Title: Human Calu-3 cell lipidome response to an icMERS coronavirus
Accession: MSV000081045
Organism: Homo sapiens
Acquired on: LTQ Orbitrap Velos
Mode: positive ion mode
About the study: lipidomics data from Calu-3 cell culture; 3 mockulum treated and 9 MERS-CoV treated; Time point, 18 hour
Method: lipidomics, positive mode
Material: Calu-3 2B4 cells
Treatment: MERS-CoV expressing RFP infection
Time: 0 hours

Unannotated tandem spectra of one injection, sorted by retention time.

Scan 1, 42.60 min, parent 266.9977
mass	123.0802	169.0856	223.9781	224.9786	227.9252	237.9204
I(rel)	33	68	309	999	127	80

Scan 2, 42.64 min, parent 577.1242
mass	221.1059	239.2369	265.2890	281.1032	299.0618	355.1076	415.0917	489.1098	503.4944	517.5310	519.4603	531.5320	533.5558	541.6483	558.6250	559.5330	560.4435	568.9797
I(rel)	586	97	82	252	69	693	340	197	112	163	132	94	77	154	344	999	233	159

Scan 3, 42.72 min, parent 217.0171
mass	83.1069	85.0518	111.0495	115.0457	143.1149	155.0012	157.0286	158.1003	161.1400	173.0510	175.0025	175.9487	198.1768	199.1685	200.0543
I(rel)	39	50	77	66	37	436	999	76	45	494	182	178	30	729	45

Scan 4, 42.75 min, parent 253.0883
mass	138.0510	139.1268	151.0174	169.0354	175.0603	178.1869	181.2258	189.1804	193.0272	195.0131	196.1021	207.2374	209.0739	210.9755	217.2441	225.2394	235.1585	236.1947
I(rel)	42	41	78	88	43	78	52	53	414	546	182	39	42	571	87	59	999	107

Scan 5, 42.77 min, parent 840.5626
mass	96.9327	164.8302	184.0731	207.9971	221.7559	255.0843	393.2434	439.4993	463.2214	485.2012	599.4771	633.5632	713.5233	788.0841
I(rel)	167	150	860	999	149	177	182	171	403	279	139	164	170	155

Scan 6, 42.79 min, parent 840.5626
mass	208.0266	437.3934	463.3023	485.2796	622.2529	633.7422	641.7533	655.7173	739.7795	752.6253	755.7151	780.8792	781.7968	782.7122	804.6335	812.0130	822.6318	823.7053
I(rel)	80	75	632	641	99	135	113	999	96	150	135	93	186	242	192	75	567	215

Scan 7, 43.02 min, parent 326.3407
mass	97.0567	128.9316	133.0288	174.9977	241.0031	248.2083	250.9445	253.0544	266.1433	267.0327	268.1510	269.0555	281.2589	284.2105	291.3276	308.2394	309.2030	317.9531
I(rel)	57	47	59	169	105	57	523	62	241	261	99	58	49	115	77	999	382	80

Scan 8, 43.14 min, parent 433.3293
mass	85.0577	99.0614	127.0124	141.0448	148.9608	275.0959	289.0909	293.1539	307.1927	320.9361	415.3467
I(rel)	375	172	642	697	209	999	897	286	276	32	54

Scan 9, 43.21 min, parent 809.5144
mass	124.9997	128.0243	145.9540	146.9811	157.1000	167.9786	184.0730	185.0766	299.7233	439.2024	478.7457	714.9783
I(rel)	69	62	54	80	48	90	999	101	48	52	52	47

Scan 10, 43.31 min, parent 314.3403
mass	296.3207	297.2773
I(rel)	999	141

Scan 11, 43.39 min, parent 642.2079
mass	223.1241	355.2023	371.1754	401.2392	410.3568	436.5250	445.1849	556.7344	557.3834	582.4501	584.5204	593.2078	607.0156	607.7037	620.5431	623.7880	624.5538	625.5338
I(rel)	239	490	559	102	105	112	231	105	161	191	176	999	267	113	113	654	696	632

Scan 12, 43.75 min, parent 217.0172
mass	115.0132	129.0288	155.0563	157.0226	157.9816	161.1833	173.0970	175.1211	175.9043	180.1103	189.2079	199.1567
I(rel)	41	33	544	999	155	41	618	139	105	46	43	582

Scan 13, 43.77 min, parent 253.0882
mass	133.0366	137.0395	138.1326	151.0269	169.1688	175.0007	177.0400	179.1387	192.9619	194.0820	195.0134	196.0846	207.1515	210.9419	217.1365	225.1370	235.1498	236.2626
I(rel)	33	45	84	69	62	58	46	46	379	43	686	277	102	649	216	86	999	111

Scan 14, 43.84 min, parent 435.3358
mass	85.0114	127.0853	128.1143	141.0072	142.0579	149.1091	275.1125	276.1339	277.2393	289.0930	290.2001	291.2114	309.3545	323.1062	369.3295	375.2327	417.5004	418.3967
I(rel)	176	213	173	218	125	87	153	289	257	128	296	343	93	182	101	91	999	102

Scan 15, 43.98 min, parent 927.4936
mass	286.9033	663.5156	671.3115	842.4906	867.6708	909.5271
I(rel)	999	89	95	113	35	42

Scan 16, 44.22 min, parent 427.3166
mass	111.0297	129.0128	136.9900	185.0934	217.1204	255.2910	259.1780	269.1665	287.2193	315.3380	324.3887	366.6583	371.4132	381.4123	382.7824	391.4527	409.3153	410.3524
I(rel)	66	155	58	102	95	52	121	999	247	121	55	63	132	103	57	80	791	121

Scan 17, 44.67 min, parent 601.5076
mass	204.1224	269.2388	270.1421	271.2300	313.2516	314.2614	315.2577	543.5760	583.6046
I(rel)	40	31	62	42	601	999	557	39	120

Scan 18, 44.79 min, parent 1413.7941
mass	696.3566	901.8517	1266.8663	1267.8618	1268.9177
I(rel)	224	247	999	608	216

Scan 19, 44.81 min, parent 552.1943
mass	221.0423	355.0219	371.1037	445.1161	470.3496	492.4258	496.3495	517.5640	533.4324	534.5107	535.4605
I(rel)	49	49	999	430	274	40	35	50	78	149	192

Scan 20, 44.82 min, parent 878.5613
mass	107.0249	119.9178	143.1541	184.0727	189.9446	212.7811	286.9897	467.5388	559.6935	810.8323	818.5173
I(rel)	84	78	99	385	87	81	999	97	108	98	120

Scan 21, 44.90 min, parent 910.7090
mass	463.5107	575.5200	650.6086	651.6384	700.6388	748.6149	769.3358	823.6096	826.6276	849.0156	850.7966	851.7999	853.5237	867.8160	879.4793	880.4976	892.9515	893.7236
I(rel)	279	266	990	348	257	287	365	579	839	285	373	438	243	346	265	381	999	936

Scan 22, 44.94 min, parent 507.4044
mass	225.0265	237.0910	328.6912	394.2554	409.3171	419.4431	445.5192	446.9333	448.4742	449.4935	450.1940	451.3976	461.5326	462.9923	471.5619	472.4252	489.4560	490.5612
I(rel)	40	45	49	54	66	45	42	101	43	52	129	65	58	75	164	41	999	99

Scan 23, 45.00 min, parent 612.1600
mass	147.0655	149.0447	167.0548	221.0841	223.0635	225.0431	239.0944	281.0508	285.0102	299.0612	341.0170	355.0692	357.0670	359.0274	400.9838	418.9936	458.9708	475.0023
I(rel)	473	999	67	142	228	61	35	390	39	194	179	425	44	77	407	89	99	317

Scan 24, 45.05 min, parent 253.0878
mass	59.0449	123.0821	125.1004	138.1192	151.0128	169.0601	174.9338	178.2173	193.0023	194.0412	195.0346	196.1347	197.1214	207.2302	211.0329	217.2256	235.1916	236.1695
I(rel)	302	68	45	50	55	56	90	63	301	47	639	291	69	55	707	116	999	218

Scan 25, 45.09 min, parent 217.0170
mass	111.0698	155.0747	155.8223	157.0542	158.2006	173.0161	175.0477	176.0036	198.1414	199.0941	204.0208
I(rel)	91	418	36	999	79	548	74	110	33	499	33

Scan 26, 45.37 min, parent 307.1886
mass	71.0695	85.0727	99.0591	141.0885	148.9571	166.9321	251.0280	289.0942
I(rel)	87	206	70	220	999	327	30	182

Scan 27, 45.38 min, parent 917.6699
mass	119.8823	159.1240	179.1747	202.7842	272.0011	274.9139	426.1974	469.3277	470.3311	471.3345	598.6428	658.3266	720.9131	877.3510	912.1849
I(rel)	53	49	48	51	60	76	52	541	999	638	56	63	52	57	59

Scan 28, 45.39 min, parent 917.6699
mass	469.3658	470.3505	471.3402
I(rel)	589	999	571

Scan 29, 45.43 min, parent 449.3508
mass	85.0381	86.0317	99.0013	100.0220	140.9940	142.0423	142.9843	148.9847	149.9409	289.1655	290.1292	291.1209	307.1555	308.1663	309.1490	391.3321	430.4345	431.3633
I(rel)	491	192	310	167	999	814	228	85	53	296	822	822	207	555	789	111	58	439

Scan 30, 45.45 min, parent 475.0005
mass	105.0398	109.0999	121.1010	123.1155	157.8659	219.7501	287.8328	326.7289	355.7542	357.0958	362.1683	363.1728	403.2469	418.2187	436.8846	458.9714	475.0026
I(rel)	21	22	23	24	20	20	25	19	23	17	43	33	17	44	19	139	999
